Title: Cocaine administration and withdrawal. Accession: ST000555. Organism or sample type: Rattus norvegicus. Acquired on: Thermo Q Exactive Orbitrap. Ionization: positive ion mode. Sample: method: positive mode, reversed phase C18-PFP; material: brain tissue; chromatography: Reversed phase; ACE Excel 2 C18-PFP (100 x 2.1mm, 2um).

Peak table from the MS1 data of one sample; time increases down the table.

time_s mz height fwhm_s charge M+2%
308 229.2 3.5e5 2 1 -
308 283.2 2.6e5 2 - -
309 260.1 2.3e5 2 1 -
310 354.2 4.2e5 2 1 6
310 359.3 2.3e5 2 1 -
310 323.3 2.2e5 3 - -
310 324.4 2.0e6 2 1 3
310 346.3 2.1e5 2 - -
311 332.0 8.0e5 2 1 -
311 337.3 4.1e5 2 1 -
311 235.2 2.0e5 2 - -
312 612.3 1.6e5 2 1 17
312 341.9 1.9e5 2 1 -
312 426.2 1.8e5 2 1 -
316 378.2 1.4e7 2 1 3
316 361.0 2.9e6 2 1 3
316 383.3 1.4e6 2 1 4
316 330.0 4.5e5 2 1 -
316 360.5 3.9e5 2 - -
316 313.0 2.0e5 2 - -
316 87.1 5.3e5 16 - -
316 334.0 4.9e5 2 1 -
316 279.1 3.5e5 3 1 -
317 339.3 1.7e5 2 - -
320 290.1 2.3e5 3 1 13
321 252.1 1.7e5 2 1 -
322 304.0 1.9e5 2 - -
323 542.3 2.2e5 2 1 -
323 450.2 2.2e7 2 1 4
323 433.1 6.4e6 2 1 5
323 455.4 3.1e6 2 1 4
323 533.5 2.0e5 2 1 -
323 492.1 2.0e5 2 1 -
326 494.4 1.9e5 2 1 -
328 520.5 2.0e5 2 - -
328 96.8 1.9e5 5 - -
328 394.2 4.7e5 3 1 -
328 478.3 2.7e5 2 1 -
328 399.3 2.2e5 2 1 -
329 522.3 1.5e7 2 1 6
329 505.2 2.6e6 2 1 5
329 527.5 2.2e6 3 1 8
329 564.1 1.8e5 2 1 -
330 504.5 3.7e5 3 - -
330 370.1 6.4e5 2 1 -
330 375.3 2.1e5 2 1 -
332 346.1 3.6e5 2 1 8
332 642.3 2.0e5 3 1 16
333 496.4 1.6e5 2 1 18
334 396.1 1.2e6 2 1 5
334 401.4 3.8e5 2 1 -
334 544.4 1.8e5 2 1 -
335 594.3 1.0e7 2 1 6
335 577.2 1.1e6 2 1 8
335 522.4 5.9e5 2 - -
335 480.3 5.9e5 2 1 7
335 502.4 2.5e5 2 1 -
335 320.1 2.1e5 2 1 -
335 599.5 2.0e6 2 1 8
335 372.2 7.1e5 2 1 -
335 377.4 2.2e5 2 - -
337 296.2 2.1e5 2 - -
338 456.2 2.2e5 2 1 13
340 666.4 4.8e6 2 1 7
340 671.6 1.7e6 2 1 9
340 649.2 5.5e5 2 1 10
341 348.2 3.9e5 2 1 8
341 322.2 2.7e5 2 1 -
341 327.3 1.9e5 3 1 -
341 353.4 1.6e5 3 1 -
343 734.7 6.8e5 2 1 13
343 374.1 2.3e6 2 1 4
343 379.4 7.7e5 2 1 -
343 357.2 2.9e5 2 1 -
344 348.2 1.8e5 2 - -
346 738.4 1.7e6 2 1 11
346 378.4 5.3e5 2 - -
346 743.7 2.3e5 2 1 11
346 380.8 2.1e5 2 - -
352 810.4 4.5e5 2 1 14
352 414.3 2.8e5 2 - -
352 161.0 1.9e5 23 - -
353 609.3 1.8e5 2 - -
353 391.1 4.8e5 2 1 20
353 716.3 2.0e5 3 1 21
353 413.4 2.0e5 2 - -
353 608.4 1.8e5 12 - -
354 381.4 4.6e5 2 1 -
354 388.0 3.5e5 2 1 -
354 739.9 2.6e5 2 1 -
354 375.5 2.0e5 2 - -
354 359.2 1.9e5 2 1 -
355 376.1 1.2e6 2 1 -
355 738.4 3.2e5 3 - -
358 417.4 3.3e5 3 1 -
359 811.0 5.6e6 3 1 13
359 806.8 3.2e6 3 - -
359 411.6 8.6e5 3 1 9
359 454.0 2.9e5 4 - -
359 395.2 1.1e7 3 1 4
359 623.5 8.1e6 2 - -
359 624.6 6.3e6 2 - -
359 394.5 1.3e6 3 - -
359 819.6 6.7e5 2 1 -
359 412.4 4.1e5 3 - -
359 410.7 3.1e5 3 - -
359 801.7 2.9e5 3 - -
359 817.3 2.4e5 3 - -
359 621.7 2.1e5 3 - -
359 428.4 1.8e5 2 - -
360 805.3 1.8e7 3 - -
360 625.5 4.2e6 2 1 1
360 897.0 5.5e5 2 1 -
360 818.8 4.8e5 1 - -
360 803.0 3.6e5 2 - -
360 688.1 3.5e5 2 1 -
360 691.9 2.9e5 3 - -
360 896.3 2.8e5 2 - -
360 900.9 2.8e5 2 1 26
360 690.4 2.5e5 2 - -
360 619.3 2.4e5 3 - -
360 185.1 2.1e5 3 - -
360 898.6 2.1e5 4 - -
360 692.6 2.1e5 2 - -
360 153.2 2.0e5 3 1 -
360 264.9 1.8e5 3 1 -
360 689.5 1.8e5 2 - -
360 694.1 1.7e5 2 - -
360 507.3 1.7e5 3 1 -
360 808.6 5.6e5 2 - -
360 503.2 5.0e5 2 1 -
360 505.3 4.1e5 2 1 -
360 426.3 4.0e5 2 1 -
360 686.5 2.9e5 3 1 -
360 507.4 2.3e5 4 1 26
361 332.7 1.7e5 2 1 -
361 173.0 8.4e5 3 - -
361 204.7 6.4e5 4 1 -
361 174.9 5.5e5 3 - -
361 206.7 3.6e5 3 - -
361 328.8 3.3e5 2 1 -
361 330.8 3.1e5 3 1 -
361 326.7 2.9e5 2 - -
361 177.0 2.7e5 3 - -
361 208.7 2.4e5 3 - -
361 161.0 1.7e5 3 - -
369 608.3 2.0e5 14 - -
373 186.9 1.8e5 10 - -
374 282.6 2.1e5 16 1 -
375 139.1 2.7e5 7 1 -
375 153.1 1.6e5 6 - -
376 87.2 4.1e5 7 1 -
376 181.0 3.9e5 14 - -
377 180.3 1.8e5 30 - -
378 181.9 2.7e5 5 1 16
378 96.8 7.0e5 11 - -
378 145.1 4.1e5 12 - -
378 125.1 2.1e5 12 1 -
379 195.8 1.1e6 10 - -
382 195.2 2.0e5 20 - -
